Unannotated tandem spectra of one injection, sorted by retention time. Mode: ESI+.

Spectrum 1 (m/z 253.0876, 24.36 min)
data = {
    111.0994: 5,
    123.1652: 5,
    165.1704: 5,
    169.0013: 4,
    193.0626: 13,
    195.0059: 43,
    197.1949: 14,
    207.2216: 9,
    210.9857: 55,
    217.2023: 13,
    235.1170: 100,
    235.8261: 11
}

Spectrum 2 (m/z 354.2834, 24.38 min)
data = {
    103.0256: 100,
    175.0300: 75,
    266.9638: 10,
    309.1784: 4,
    336.3098: 10,
    337.2179: 40
}

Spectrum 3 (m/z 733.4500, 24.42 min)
data = {
    184.0494: 100,
    185.0849: 13,
    548.5446: 6,
    635.6382: 8,
    670.5404: 5,
    673.6329: 6,
    674.8541: 4,
    715.0439: 5,
    715.6724: 27,
    716.4828: 16
}

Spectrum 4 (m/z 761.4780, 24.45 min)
data = {
    151.0745: 5,
    184.0721: 100,
    185.0759: 10,
    191.1417: 19,
    207.1368: 5
}

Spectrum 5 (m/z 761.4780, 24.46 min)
data = {
    184.0290: 24,
    185.1597: 5,
    207.0992: 9,
    281.0740: 5,
    410.1953: 10,
    506.1703: 6,
    548.4072: 8,
    576.6088: 14,
    604.4149: 5,
    660.5028: 11,
    698.4619: 74,
    716.5074: 100,
    743.5317: 15,
    744.5327: 5
}

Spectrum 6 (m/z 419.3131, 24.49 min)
data = {
    127.0574: 56,
    148.9753: 12,
    167.2114: 5,
    177.1681: 4,
    275.0853: 100,
    293.1829: 45,
    318.3661: 4,
    331.2662: 8,
    338.2370: 4,
    343.3831: 4,
    359.1457: 6,
    361.3495: 6,
    374.3871: 7,
    375.2482: 6,
    377.2107: 4,
    400.4579: 5,
    401.3870: 43,
    402.3781: 12,
    410.8934: 7
}

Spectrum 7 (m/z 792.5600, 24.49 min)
data = {
    109.1005: 7,
    124.9368: 9,
    133.9286: 5,
    164.9271: 5,
    184.0722: 100,
    284.9779: 4,
    393.3683: 4,
    465.2334: 33,
    466.2386: 6,
    509.2002: 31,
    741.5643: 5,
    781.7999: 5
}

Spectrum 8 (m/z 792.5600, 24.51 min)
data = {
    605.5787: 10,
    606.6797: 18,
    607.5839: 100,
    608.1879: 4,
    651.5592: 6,
    774.5587: 12
}

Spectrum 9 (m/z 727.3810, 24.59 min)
data = {
    369.1583: 6,
    370.2046: 6,
    607.6155: 8,
    629.6353: 23,
    653.6755: 15,
    654.3347: 73,
    667.5490: 4,
    668.5060: 5,
    669.4302: 100,
    709.2794: 8
}

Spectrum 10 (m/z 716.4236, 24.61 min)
data = {
    184.1112: 5,
    207.1338: 9,
    410.1830: 19,
    548.1255: 9,
    575.6875: 7,
    618.5277: 5,
    653.5071: 4,
    657.5343: 5,
    658.6071: 5,
    660.2914: 11,
    670.3866: 18,
    671.3472: 100,
    698.5217: 14,
    699.5713: 8
}

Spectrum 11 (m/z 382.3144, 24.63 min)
data = {
    103.0386: 100,
    175.0737: 55,
    319.2540: 5,
    322.1840: 7,
    324.3500: 7,
    337.2283: 32,
    346.3681: 6,
    347.2536: 6,
    364.3188: 52,
    365.3234: 11
}

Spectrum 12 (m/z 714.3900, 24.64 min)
data = {
    181.0250: 10,
    184.0723: 70,
    245.0923: 5,
    283.1076: 10,
    313.1183: 22,
    369.1808: 82,
    557.2032: 48,
    613.2655: 100,
    669.3277: 63
}

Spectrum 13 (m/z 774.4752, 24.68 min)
data = {
    184.0221: 10,
    339.3033: 4,
    390.2984: 9,
    491.2403: 5,
    589.5547: 40,
    633.5459: 15,
    653.5205: 5,
    658.5360: 4,
    676.5997: 15,
    693.4327: 5,
    711.5820: 9,
    714.6080: 8,
    715.6954: 7,
    716.5043: 12,
    729.6581: 4,
    731.6693: 4,
    738.3777: 8,
    742.5726: 4,
    756.5277: 100,
    757.5499: 14,
    758.8181: 6
}

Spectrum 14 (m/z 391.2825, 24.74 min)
data = {
    113.0685: 33,
    148.9608: 95,
    166.9797: 20,
    261.0412: 21,
    279.1128: 100,
    373.2532: 11
}

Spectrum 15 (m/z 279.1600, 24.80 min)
data = {
    149.0330: 22,
    167.0249: 5,
    205.0392: 100,
    219.1715: 4,
    221.1235: 7,
    243.1663: 7,
    261.1826: 45
}

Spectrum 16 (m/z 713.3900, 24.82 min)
data = {
    309.1915: 4,
    369.1700: 6,
    370.2207: 4,
    415.3111: 4,
    528.4214: 6,
    537.3502: 7,
    593.4634: 5,
    615.5035: 16,
    630.7955: 4,
    631.5270: 4,
    639.5247: 5,
    653.5077: 8,
    654.3966: 31,
    655.3634: 100,
    668.4958: 11,
    676.9723: 5,
    695.6150: 22
}

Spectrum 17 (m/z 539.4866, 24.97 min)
data = {
    185.0508: 21,
    199.1466: 5,
    256.2429: 4,
    393.3713: 100,
    395.4414: 10,
    464.4799: 20,
    506.1130: 12,
    521.5125: 16,
    522.1770: 28,
    523.1420: 4
}

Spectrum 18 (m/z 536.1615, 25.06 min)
data = {
    104.1065: 9,
    147.0647: 4,
    149.0440: 61,
    167.0543: 15,
    221.0828: 14,
    223.0621: 10,
    225.0417: 5,
    239.0935: 7,
    281.0494: 79,
    299.0600: 100,
    318.1429: 4,
    326.9637: 7,
    341.0159: 10,
    344.9743: 29,
    359.0266: 16,
    415.0342: 41
}

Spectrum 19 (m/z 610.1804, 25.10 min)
data = {
    149.0439: 16,
    221.0828: 28,
    239.0931: 13,
    281.0496: 14,
    285.0080: 29,
    299.0600: 20,
    344.9738: 4,
    355.0677: 100,
    400.9826: 11,
    415.0345: 9,
    418.9919: 7
}

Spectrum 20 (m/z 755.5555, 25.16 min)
data = {
    184.0664: 7,
    185.1933: 7,
    367.7584: 8,
    440.4587: 6,
    571.5966: 12,
    572.5212: 6,
    614.7262: 12,
    623.2946: 6,
    653.4491: 9,
    657.6113: 49,
    658.6144: 9,
    667.7947: 9,
    692.6710: 6,
    695.4050: 32,
    696.5332: 100,
    697.5369: 31,
    699.4768: 13,
    710.6981: 11,
    712.5413: 10,
    733.5782: 7,
    737.5449: 44,
    738.4845: 9
}

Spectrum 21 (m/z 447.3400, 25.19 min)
data = {
    95.0850: 16,
    149.0224: 100,
    149.0446: 21,
    289.0780: 13,
    303.3680: 14,
    325.3010: 17,
    330.3250: 15,
    343.0144: 39,
    343.1680: 11,
    361.0236: 85
}

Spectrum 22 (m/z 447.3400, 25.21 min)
data = {
    99.0933: 10,
    141.0199: 47,
    148.9893: 4,
    288.0221: 4,
    289.0772: 66,
    294.3434: 4,
    307.2103: 30,
    343.0009: 4,
    387.3285: 4,
    429.2955: 24,
    430.1971: 7,
    431.0907: 100
}

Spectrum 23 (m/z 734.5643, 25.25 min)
data = {
    184.0476: 100,
    185.0422: 24,
    550.6500: 10,
    637.7658: 4,
    699.5947: 4,
    717.4905: 13
}

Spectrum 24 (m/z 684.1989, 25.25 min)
data = {
    149.0439: 32,
    167.0547: 6,
    221.0827: 33,
    223.0613: 5,
    225.0418: 31,
    239.0926: 15,
    281.0493: 12,
    285.0081: 18,
    299.0598: 15,
    341.0157: 62,
    355.0676: 57,
    359.0265: 100,
    400.9824: 11,
    418.9925: 6,
    429.0860: 32
}

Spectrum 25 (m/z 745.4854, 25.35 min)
data = {
    135.0797: 17,
    149.0951: 7,
    163.1469: 4,
    184.0721: 14,
    191.1417: 100
}

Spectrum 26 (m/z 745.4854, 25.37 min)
data = {
    191.0447: 57,
    325.3121: 5,
    410.1809: 28,
    508.2946: 8,
    531.7233: 8,
    532.3550: 27,
    560.5482: 4,
    588.2842: 29,
    604.6913: 5,
    644.3839: 83,
    647.5593: 5,
    657.6141: 5,
    685.6248: 4,
    699.8267: 14,
    700.4976: 100,
    727.6387: 12,
    728.6123: 6
}

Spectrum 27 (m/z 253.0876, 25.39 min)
data = {
    169.0654: 10,
    175.2184: 4,
    179.0783: 6,
    193.0659: 10,
    195.1551: 43,
    197.1908: 12,
    207.1801: 13,
    210.9716: 62,
    217.1965: 13,
    235.1425: 100,
    236.1071: 5
}

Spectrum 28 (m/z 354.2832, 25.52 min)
data = {
    103.0398: 100,
    175.0338: 76,
    267.0223: 7,
    309.2232: 4,
    336.3918: 10,
    337.2064: 37
}

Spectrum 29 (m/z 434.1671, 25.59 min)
data = {
    237.0092: 30,
    385.1181: 100,
    416.9664: 30
}

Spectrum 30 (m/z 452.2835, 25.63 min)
data = {
    258.1824: 8,
    378.3264: 5,
    389.3159: 14,
    391.9671: 7,
    393.7804: 4,
    396.1342: 4,
    407.2168: 100,
    408.3895: 6,
    434.3181: 45,
    435.2844: 22
}

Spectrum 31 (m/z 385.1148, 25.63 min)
data = {
    149.0439: 13,
    163.0595: 100,
    181.0700: 27,
    237.0777: 6,
    281.0496: 19,
    297.0444: 5,
    299.0600: 22,
    324.3243: 23
}

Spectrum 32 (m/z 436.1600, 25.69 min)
data = {
    237.1225: 11,
    238.0550: 7,
    239.0006: 18,
    386.1836: 5,
    387.0981: 100,
    391.2752: 41,
    417.4202: 7,
    418.8855: 39
}

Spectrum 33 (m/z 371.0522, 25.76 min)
data = {
    128.9875: 6,
    146.9770: 5,
    194.9879: 14,
    241.2004: 5,
    259.1162: 24,
    294.9251: 8,
    311.0482: 6,
    328.9494: 56,
    353.1344: 15,
    355.0721: 100
}

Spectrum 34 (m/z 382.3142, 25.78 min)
data = {
    103.0257: 100,
    175.0927: 50,
    322.2611: 9,
    323.3525: 5,
    337.1591: 27,
    364.3373: 58,
    365.3292: 16
}

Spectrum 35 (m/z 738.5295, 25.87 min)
data = {
    184.0465: 10,
    481.3119: 12,
    501.7803: 13,
    548.3057: 12,
    551.8292: 10,
    553.5374: 46,
    597.5509: 17,
    603.5773: 10,
    622.7135: 10,
    629.5540: 12,
    640.6221: 23,
    657.5806: 20,
    675.5134: 21,
    676.6349: 11,
    678.4979: 14,
    680.4586: 12,
    682.4280: 10,
    693.6569: 16,
    695.4568: 13,
    702.5276: 13,
    720.6078: 100,
    721.5170: 20
}

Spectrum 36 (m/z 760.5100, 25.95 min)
data = {
    183.9689: 68,
    281.0522: 12,
    282.0167: 5,
    283.0458: 6,
    355.0717: 4,
    431.1703: 4,
    484.3441: 4,
    502.2195: 70,
    503.1839: 8,
    504.1953: 8,
    505.1039: 13,
    520.2698: 100,
    575.5153: 36,
    619.6082: 5,
    742.4951: 43,
    743.4202: 6
}

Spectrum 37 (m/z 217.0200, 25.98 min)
data = {
    109.1133: 4,
    115.0583: 8,
    121.0504: 6,
    143.0346: 4,
    147.0454: 12,
    155.0511: 47,
    157.1522: 64,
    158.0033: 18,
    159.2081: 5,
    161.1764: 4,
    173.0425: 100,
    175.1635: 12,
    176.0657: 20,
    185.1219: 4,
    199.0739: 80,
    200.1742: 7
}

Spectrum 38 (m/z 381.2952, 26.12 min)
data = {
    165.1848: 4,
    227.2284: 6,
    251.2185: 4,
    269.1830: 7,
    307.3421: 5,
    321.3344: 17,
    323.3676: 5,
    324.4003: 4,
    325.2100: 9,
    335.3542: 8,
    336.2523: 10,
    345.2494: 12,
    363.3090: 100,
    364.2507: 21
}

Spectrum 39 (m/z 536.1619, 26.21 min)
data = {
    147.0647: 5,
    149.0440: 61,
    167.0544: 12,
    221.0827: 12,
    223.0621: 11,
    225.0419: 4,
    239.0933: 6,
    281.0495: 80,
    299.0601: 100,
    326.9636: 7,
    341.0159: 11,
    344.9742: 26,
    359.0264: 15,
    415.0342: 41
}

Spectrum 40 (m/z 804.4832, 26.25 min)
data = {
    364.3357: 6,
    605.6967: 26,
    619.5752: 100,
    663.6803: 7,
    717.5342: 6,
    745.6057: 9,
    754.6636: 4,
    773.5551: 14,
    786.5157: 24
}

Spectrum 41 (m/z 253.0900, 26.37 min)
data = {
    59.0774: 24,
    137.0970: 4,
    151.1152: 5,
    169.1177: 7,
    193.0839: 14,
    195.0338: 58,
    197.2229: 15,
    211.0301: 68,
    217.2620: 21,
    225.2130: 7,
    235.1727: 100
}

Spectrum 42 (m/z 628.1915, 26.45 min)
data = {
    206.9752: 10,
    222.9951: 33,
    241.0203: 5,
    341.2894: 29,
    342.3831: 6,
    355.0947: 21,
    371.0680: 100,
    389.1226: 6,
    445.0634: 36,
    593.1241: 35,
    609.6213: 4,
    610.4844: 5,
    611.2046: 10
}

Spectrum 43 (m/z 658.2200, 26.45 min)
data = {
    206.9581: 11,
    208.9714: 4,
    222.9689: 27,
    223.9612: 11,
    224.9655: 13,
    297.0614: 4,
    299.0349: 5,
    355.0181: 20,
    356.0201: 13,
    357.0359: 37,
    371.0806: 66,
    372.0784: 47,
    373.0109: 100,
    431.0950: 5,
    445.0838: 17,
    446.0449: 13,
    447.1014: 55,
    594.3514: 6,
    595.1481: 35
}

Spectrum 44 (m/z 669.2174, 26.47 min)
data = {
    341.2891: 27,
    369.2881: 18,
    380.2203: 11,
    484.4674: 51,
    501.2449: 14,
    532.9401: 12,
    545.5721: 14,
    546.6213: 11,
    565.4979: 13,
    571.5847: 86,
    584.3192: 18,
    587.3700: 22,
    591.4830: 16,
    596.5070: 11,
    605.8277: 26,
    609.4597: 56,
    611.5259: 15,
    613.3732: 45,
    614.3206: 12,
    650.5451: 56,
    651.4686: 100,
    652.4932: 22
}

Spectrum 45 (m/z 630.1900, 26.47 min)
data = {
    207.0516: 6,
    208.1087: 4,
    223.0443: 27,
    224.1703: 10,
    225.0151: 22,
    342.3882: 4,
    355.2097: 8,
    356.1149: 5,
    357.1690: 20,
    371.1672: 55,
    372.2498: 36,
    373.1979: 100,
    391.1584: 6,
    445.1711: 17,
    446.2895: 5,
    447.1504: 50,
    595.1385: 65,
    612.2960: 13,
    613.2242: 23
}

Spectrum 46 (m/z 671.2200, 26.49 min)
data = {
    211.0742: 15,
    283.2822: 10,
    395.4175: 12,
    431.2736: 11,
    432.0596: 12,
    483.2966: 11,
    485.1868: 12,
    530.3503: 11,
    541.4058: 17,
    551.6550: 25,
    567.5101: 28,
    572.4583: 28,
    573.5057: 73,
    586.5446: 16,
    608.9604: 10,
    611.4485: 17,
    613.5306: 21,
    614.3843: 18,
    634.4981: 13,
    652.5263: 64,
    653.4807: 100,
    654.5424: 24
}

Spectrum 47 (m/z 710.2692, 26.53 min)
data = {
    222.9883: 27,
    297.0726: 17,
    371.1168: 32,
    445.1503: 21,
    525.3993: 40,
    537.1921: 22,
    551.4707: 22,
    578.5505: 23,
    580.4862: 23,
    593.3741: 27,
    615.1848: 26,
    623.3368: 34,
    625.6797: 18,
    629.4904: 19,
    647.5361: 57,
    664.5909: 24,
    665.5721: 60,
    666.6313: 26,
    667.5300: 20,
    691.9076: 45,
    692.6788: 100,
    693.5579: 26
}

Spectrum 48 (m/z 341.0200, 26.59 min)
data = {
    81.0879: 17,
    83.1181: 8,
    109.1313: 17,
    111.0429: 18,
    123.0469: 19,
    135.0916: 7,
    136.9778: 10,
    151.1562: 12,
    153.0969: 8,
    209.1545: 8,
    249.2609: 12,
    265.2178: 10,
    267.3033: 45,
    281.2025: 41,
    283.2303: 7,
    285.2100: 100,
    295.2007: 16,
    299.2126: 26,
    322.3536: 36,
    323.1813: 66,
    325.0605: 36,
    325.9386: 29
}

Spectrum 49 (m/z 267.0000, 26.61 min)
data = {
    98.9838: 1,
    109.1007: 1,
    116.9678: 1,
    169.0851: 1,
    193.0015: 1,
    249.1820: 2,
    250.9650: 1,
    266.9976: 100
}

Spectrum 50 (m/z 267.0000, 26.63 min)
data = {
    109.0335: 5,
    123.0759: 10,
    151.1547: 5,
    169.0580: 18,
    179.0999: 4,
    189.0934: 7,
    191.1641: 5,
    193.0651: 7,
    195.1367: 6,
    203.1472: 9,
    206.0741: 4,
    207.1629: 9,
    209.1293: 8,
    211.0366: 26,
    221.1778: 10,
    231.1836: 13,
    239.1380: 10,
    248.2386: 6,
    249.1291: 100
}

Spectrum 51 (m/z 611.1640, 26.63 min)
data = {
    149.0439: 21,
    167.0540: 6,
    184.0726: 6,
    221.0831: 26,
    222.0835: 15,
    239.0934: 14,
    240.0941: 7,
    281.0493: 11,
    282.0502: 10,
    285.0082: 26,
    286.0082: 21,
    299.0604: 19,
    300.0607: 15,
    311.2914: 5,
    345.9747: 5,
    355.0680: 67,
    356.0685: 100,
    400.9802: 7,
    401.9822: 12,
    415.0330: 5,
    416.0356: 11,
    419.9926: 7
}

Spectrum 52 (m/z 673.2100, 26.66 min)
data = {
    382.4227: 15,
    399.3700: 23,
    400.3070: 25,
    445.2623: 8,
    484.5211: 13,
    531.5026: 12,
    543.4786: 9,
    557.4740: 16,
    574.5081: 15,
    575.5947: 12,
    586.4615: 10,
    610.4454: 18,
    613.3402: 13,
    614.4708: 11,
    615.5352: 14,
    628.7131: 10,
    637.5777: 10,
    638.4427: 41,
    642.8104: 10,
    654.6127: 16,
    655.4919: 100,
    656.4586: 26
}

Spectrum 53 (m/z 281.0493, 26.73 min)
data = {
    123.1515: 7,
    165.0722: 6,
    207.2459: 9,
    221.1816: 16,
    223.1085: 15,
    235.2801: 17,
    239.0992: 21,
    245.2459: 21,
    262.2135: 7,
    263.1808: 100,
    264.2001: 12
}

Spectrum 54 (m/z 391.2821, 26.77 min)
data = {
    71.0929: 19,
    113.0337: 64,
    141.1479: 8,
    148.9256: 98,
    166.9375: 18,
    233.0084: 21,
    251.0342: 7,
    261.0344: 70,
    279.0758: 100,
    289.1039: 8,
    373.3300: 8
}

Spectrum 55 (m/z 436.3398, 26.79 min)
data = {
    95.0853: 4,
    98.9837: 30,
    100.1116: 100,
    123.0792: 5,
    149.0223: 17,
    219.8031: 4,
    229.9458: 4,
    268.0004: 4,
    351.8391: 5
}

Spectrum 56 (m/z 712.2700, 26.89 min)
data = {
    252.2499: 23,
    311.3376: 24,
    349.1586: 28,
    351.2615: 32,
    373.1306: 25,
    509.6120: 23,
    527.6663: 64,
    548.2178: 29,
    571.4935: 75,
    595.4730: 24,
    613.5963: 23,
    614.7293: 100,
    625.4069: 32,
    627.0416: 33,
    631.7335: 33,
    635.7102: 20,
    636.5016: 21,
    649.7531: 69,
    667.4490: 43,
    668.6718: 24,
    693.8279: 60,
    694.6022: 98
}

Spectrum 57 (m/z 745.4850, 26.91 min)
data = {
    203.1309: 4,
    219.0946: 100,
    219.8755: 4,
    604.5527: 5,
    647.5015: 5,
    672.3702: 9,
    727.7422: 21,
    728.5558: 37
}

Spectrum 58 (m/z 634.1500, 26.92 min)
data = {
    615.5397: 2,
    616.5041: 3,
    617.4432: 4,
    634.1454: 100
}

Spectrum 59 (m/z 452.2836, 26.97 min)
data = {
    151.1387: 9,
    222.2070: 4,
    258.3070: 10,
    295.1586: 4,
    389.4160: 10,
    392.3220: 8,
    394.2163: 5,
    407.3902: 100,
    416.4059: 7,
    434.3056: 68,
    435.4284: 30,
    436.2857: 5
}

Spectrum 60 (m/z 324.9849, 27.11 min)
data = {
    151.1663: 5,
    167.1159: 4,
    180.8898: 5,
    193.1183: 9,
    195.1985: 4,
    205.1448: 5,
    207.0854: 6,
    209.1281: 6,
    247.2914: 7,
    265.0518: 15,
    267.1084: 10,
    269.1281: 8,
    279.1624: 18,
    280.1342: 5,
    289.2151: 14,
    293.2760: 6,
    306.2318: 16,
    307.2787: 100,
    308.1859: 10
}

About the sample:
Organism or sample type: Mus musculus
MS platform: LTQ Orbitrap Velos
Study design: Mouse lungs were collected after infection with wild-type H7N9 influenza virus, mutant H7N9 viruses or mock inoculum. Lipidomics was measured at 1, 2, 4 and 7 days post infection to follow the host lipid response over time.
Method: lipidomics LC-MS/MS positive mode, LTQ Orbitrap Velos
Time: 7 days
Material: lung
Data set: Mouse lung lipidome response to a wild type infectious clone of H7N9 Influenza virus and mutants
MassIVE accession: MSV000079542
